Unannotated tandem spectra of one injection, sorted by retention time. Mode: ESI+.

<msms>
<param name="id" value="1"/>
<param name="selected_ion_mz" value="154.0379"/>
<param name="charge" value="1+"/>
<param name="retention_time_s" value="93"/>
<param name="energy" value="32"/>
<mz>110.0350 111.0388 117.9357 135.9469 136.0144 137.0175</mz>
<relInt>355 985 59 67 563 999</relInt>
</msms>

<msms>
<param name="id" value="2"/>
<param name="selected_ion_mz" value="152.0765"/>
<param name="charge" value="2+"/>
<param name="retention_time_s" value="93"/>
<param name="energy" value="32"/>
<mz>110.0351 110.0714 120.0809 122.5579 128.0459 136.0143 154.0248 156.0773</mz>
<relInt>999 159 207 46 56 508 996 84</relInt>
</msms>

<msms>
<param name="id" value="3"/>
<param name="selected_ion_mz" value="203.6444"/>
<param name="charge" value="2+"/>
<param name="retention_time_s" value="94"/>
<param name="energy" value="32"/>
<mz>58.0653 84.0808 85.0284 112.1122 126.0551 129.1388 130.1421 138.0550 144.0660 195.1308</mz>
<relInt>33 49 58 584 81 999 64 132 42 54</relInt>
</msms>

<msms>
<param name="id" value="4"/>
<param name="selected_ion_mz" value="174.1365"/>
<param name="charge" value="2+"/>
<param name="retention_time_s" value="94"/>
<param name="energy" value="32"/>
<mz>84.9600 100.9909 111.0075 112.1122 139.0026 145.9664 146.9970 157.0137 160.0141 165.0072</mz>
<relInt>284 238 247 187 999 215 182 271 488 193</relInt>
</msms>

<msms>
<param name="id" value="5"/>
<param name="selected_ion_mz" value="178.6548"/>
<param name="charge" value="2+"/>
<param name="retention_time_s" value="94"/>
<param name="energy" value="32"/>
<mz>85.0763 98.0964 105.9353 112.1122 118.9428 119.0497 129.1387 144.1019 147.0441 160.0491</mz>
<relInt>237 536 241 851 286 329 369 999 282 195</relInt>
</msms>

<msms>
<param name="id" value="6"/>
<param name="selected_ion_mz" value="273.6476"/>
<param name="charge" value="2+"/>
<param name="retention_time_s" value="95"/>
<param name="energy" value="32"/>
<mz>72.0809 84.0809 88.0395 129.1026 130.0868 147.1133 209.0917 226.1191 257.1613 258.1451</mz>
<relInt>873 523 743 999 357 294 365 445 331 850</relInt>
</msms>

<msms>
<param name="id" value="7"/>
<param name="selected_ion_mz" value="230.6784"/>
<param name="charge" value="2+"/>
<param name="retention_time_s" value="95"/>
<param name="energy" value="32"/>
<mz>84.0808 85.0760 86.0965 99.0441 112.1122 117.0549 129.1389 132.1022 196.0607 213.2076</mz>
<relInt>156 364 270 173 999 402 607 883 176 177</relInt>
</msms>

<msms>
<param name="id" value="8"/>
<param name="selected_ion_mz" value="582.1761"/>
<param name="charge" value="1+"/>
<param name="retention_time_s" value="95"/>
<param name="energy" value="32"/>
<mz>56.9652 147.9835 165.9942 192.0333 220.0285 238.0387 256.0490 356.0793 383.0902 401.1021</mz>
<relInt>36 66 76 56 130 428 146 41 25 999</relInt>
</msms>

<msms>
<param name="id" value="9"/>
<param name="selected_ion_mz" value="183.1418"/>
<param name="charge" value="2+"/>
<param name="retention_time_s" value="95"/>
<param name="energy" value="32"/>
<mz>92.0577 119.0494 120.0527 123.0442 124.0477 136.0760 137.0792 148.0476 165.0551 166.0582</mz>
<relInt>24 28 162 88 263 133 999 201 25 634</relInt>
</msms>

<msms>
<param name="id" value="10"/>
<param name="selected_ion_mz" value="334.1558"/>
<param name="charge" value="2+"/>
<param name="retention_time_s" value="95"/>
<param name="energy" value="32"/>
<mz>111.8222 136.0762 170.9149 188.9248 254.0108 272.9616 287.9713 288.9547 315.9708 316.9483</mz>
<relInt>112 999 354 250 197 610 411 486 167 137</relInt>
</msms>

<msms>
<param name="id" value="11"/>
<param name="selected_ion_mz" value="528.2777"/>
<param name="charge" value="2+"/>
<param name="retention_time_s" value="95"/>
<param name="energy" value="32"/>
<mz>84.0809 110.0714 129.1024 147.0767 195.0862 234.1087 519.2733 519.7723 528.2788 556.2855</mz>
<relInt>243 240 799 150 135 156 562 277 999 171</relInt>
</msms>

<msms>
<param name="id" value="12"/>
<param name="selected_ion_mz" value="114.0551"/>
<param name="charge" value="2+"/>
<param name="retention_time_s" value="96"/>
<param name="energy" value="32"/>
<mz>68.0497 72.0448 79.0541 82.0288 86.0600 86.0713 87.0441 87.0553 96.0445 96.0812</mz>
<relInt>938 184 189 334 376 999 233 943 212 171</relInt>
</msms>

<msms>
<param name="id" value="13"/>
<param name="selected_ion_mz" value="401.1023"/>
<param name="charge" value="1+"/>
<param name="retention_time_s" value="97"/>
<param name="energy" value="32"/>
<mz>56.9651 147.9832 165.9940 184.0047 192.0339 220.0284 238.0386 256.0490 356.0806 401.1018</mz>
<relInt>117 120 196 76 135 200 999 457 70 859</relInt>
</msms>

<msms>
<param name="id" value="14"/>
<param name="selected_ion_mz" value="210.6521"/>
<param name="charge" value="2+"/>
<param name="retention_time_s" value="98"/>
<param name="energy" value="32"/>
<mz>58.0653 84.0807 85.0762 112.1123 129.1389 162.0915 165.0550 202.1390 208.0971 209.1012</mz>
<relInt>94 109 282 929 353 411 243 110 999 87</relInt>
</msms>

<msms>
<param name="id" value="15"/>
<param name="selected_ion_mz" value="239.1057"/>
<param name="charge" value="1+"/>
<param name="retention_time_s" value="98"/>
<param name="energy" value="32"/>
<mz>84.0809 88.0755 98.0213 131.1181 138.0524 142.0477 152.0376 195.0742 221.0900 239.1035</mz>
<relInt>11 17 64 65 11 299 15 474 11 999</relInt>
</msms>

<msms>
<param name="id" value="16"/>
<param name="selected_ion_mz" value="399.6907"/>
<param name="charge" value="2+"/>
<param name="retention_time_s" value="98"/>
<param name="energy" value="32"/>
<mz>84.0445 102.0552 110.0716 121.0651 138.0917 156.0765 183.1137 335.1702 390.6883 399.6902</mz>
<relInt>149 150 893 260 265 559 158 159 533 999</relInt>
</msms>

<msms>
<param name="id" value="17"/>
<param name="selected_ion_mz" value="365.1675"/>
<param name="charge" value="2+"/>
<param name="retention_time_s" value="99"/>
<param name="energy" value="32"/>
<mz>70.0653 84.0809 87.0555 88.0396 112.1123 116.0707 129.1388 227.2237 329.2528 348.1418</mz>
<relInt>999 269 447 208 344 683 577 191 216 219</relInt>
</msms>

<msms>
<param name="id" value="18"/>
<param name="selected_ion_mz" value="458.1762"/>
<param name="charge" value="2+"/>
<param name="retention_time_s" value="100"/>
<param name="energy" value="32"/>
<mz>74.0601 88.0394 110.0711 120.0655 141.0655 159.0767 160.0797 187.0716 253.0949 729.2729</mz>
<relInt>120 365 435 395 175 999 116 330 189 112</relInt>
</msms>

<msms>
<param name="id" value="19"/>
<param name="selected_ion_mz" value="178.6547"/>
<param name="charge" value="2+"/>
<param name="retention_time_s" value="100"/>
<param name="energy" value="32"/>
<mz>84.9598 90.9478 98.0967 105.9348 112.1123 118.9427 129.1393 144.1021 159.9458 161.0130</mz>
<relInt>633 309 471 475 867 519 298 999 421 539</relInt>
</msms>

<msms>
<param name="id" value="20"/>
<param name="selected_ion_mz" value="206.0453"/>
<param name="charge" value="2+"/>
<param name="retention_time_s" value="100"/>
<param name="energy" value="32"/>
<mz>84.0444 86.0596 116.0536 127.9557 145.9663 159.9462 163.9766 177.9554 188.0914 191.9716</mz>
<relInt>571 198 633 403 661 369 261 999 261 965</relInt>
</msms>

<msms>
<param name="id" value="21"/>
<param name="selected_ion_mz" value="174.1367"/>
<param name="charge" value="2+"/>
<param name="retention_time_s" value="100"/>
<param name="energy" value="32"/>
<mz>56.9651 84.9598 100.9912 129.0212 139.0026 145.9662 147.0329 160.0142 165.0078 165.0437</mz>
<relInt>212 998 310 349 214 185 999 481 301 344</relInt>
</msms>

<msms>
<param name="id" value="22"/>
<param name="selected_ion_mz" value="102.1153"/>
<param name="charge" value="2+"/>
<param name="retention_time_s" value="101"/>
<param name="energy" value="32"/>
<mz>58.0654 60.0447 71.0731 71.9521 72.0809 84.9598 85.0286 85.0886 87.0680 112.1122</mz>
<relInt>158 199 399 103 184 999 245 200 93 150</relInt>
</msms>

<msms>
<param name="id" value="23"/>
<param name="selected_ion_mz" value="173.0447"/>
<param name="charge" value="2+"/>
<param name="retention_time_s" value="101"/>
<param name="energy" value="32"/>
<mz>80.9452 116.9664 117.0184 130.9822 131.9535 144.9614 144.9980 154.9823 159.0133 159.9850</mz>
<relInt>311 341 105 204 143 109 211 153 999 245</relInt>
</msms>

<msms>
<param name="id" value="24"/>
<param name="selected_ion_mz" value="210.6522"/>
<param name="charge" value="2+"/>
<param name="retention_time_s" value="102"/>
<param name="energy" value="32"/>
<mz>84.0809 85.0760 112.1122 129.1388 136.0761 162.0913 165.0547 202.1393 208.0968 209.1004</mz>
<relInt>100 232 899 358 80 383 234 130 999 89</relInt>
</msms>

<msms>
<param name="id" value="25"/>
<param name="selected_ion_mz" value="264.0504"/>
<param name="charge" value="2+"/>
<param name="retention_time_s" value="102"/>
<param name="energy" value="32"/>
<mz>57.0338 85.0285 113.0346 115.0391 133.0497 150.9816 168.9923 187.0029 241.0133 281.0195</mz>
<relInt>540 533 697 562 856 412 999 934 358 659</relInt>
</msms>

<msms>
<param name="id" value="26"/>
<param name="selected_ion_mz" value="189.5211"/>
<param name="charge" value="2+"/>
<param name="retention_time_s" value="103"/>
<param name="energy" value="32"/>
<mz>84.0447 100.0390 102.0547 130.0498 139.0021 144.0663 146.0450 159.5094 172.0981 174.9875</mz>
<relInt>429 621 902 455 411 999 525 344 829 539</relInt>
</msms>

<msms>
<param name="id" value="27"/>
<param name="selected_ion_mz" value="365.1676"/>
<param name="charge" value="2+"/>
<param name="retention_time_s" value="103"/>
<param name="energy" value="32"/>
<mz>70.0652 84.0809 87.0554 88.0392 112.1124 116.0707 129.1388 329.2545 348.1414 501.2430</mz>
<relInt>999 220 502 232 282 723 402 166 194 190</relInt>
</msms>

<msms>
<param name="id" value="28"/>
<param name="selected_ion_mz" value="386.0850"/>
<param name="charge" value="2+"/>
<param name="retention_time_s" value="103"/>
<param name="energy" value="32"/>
<mz>113.0347 115.0391 133.0497 168.9920 198.0292 208.0373 223.0026 263.0088 264.0512 395.0512</mz>
<relInt>410 261 599 232 267 286 220 480 999 590</relInt>
</msms>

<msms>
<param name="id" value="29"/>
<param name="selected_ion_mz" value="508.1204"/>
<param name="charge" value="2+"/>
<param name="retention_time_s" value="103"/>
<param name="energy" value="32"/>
<mz>113.0346 115.0390 133.0497 198.0288 208.0369 223.0032 263.0087 264.0506 264.5519 395.0509</mz>
<relInt>258 102 252 101 112 94 219 999 162 293</relInt>
</msms>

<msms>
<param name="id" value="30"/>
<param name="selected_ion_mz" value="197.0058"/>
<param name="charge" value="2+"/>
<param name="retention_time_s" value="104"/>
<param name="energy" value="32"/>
<mz>52.3744 65.5551 84.9597 112.1124 113.0332 130.9817 152.0721 168.9928 187.0040 197.0054</mz>
<relInt>178 164 476 903 185 242 782 344 591 999</relInt>
</msms>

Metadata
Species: Homo sapiens
Mass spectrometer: Thermo Q Exactive HF-X Orbitrap
Birth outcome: Not-live birth
Material: seminal plasma
Clinical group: low semen quality
Sample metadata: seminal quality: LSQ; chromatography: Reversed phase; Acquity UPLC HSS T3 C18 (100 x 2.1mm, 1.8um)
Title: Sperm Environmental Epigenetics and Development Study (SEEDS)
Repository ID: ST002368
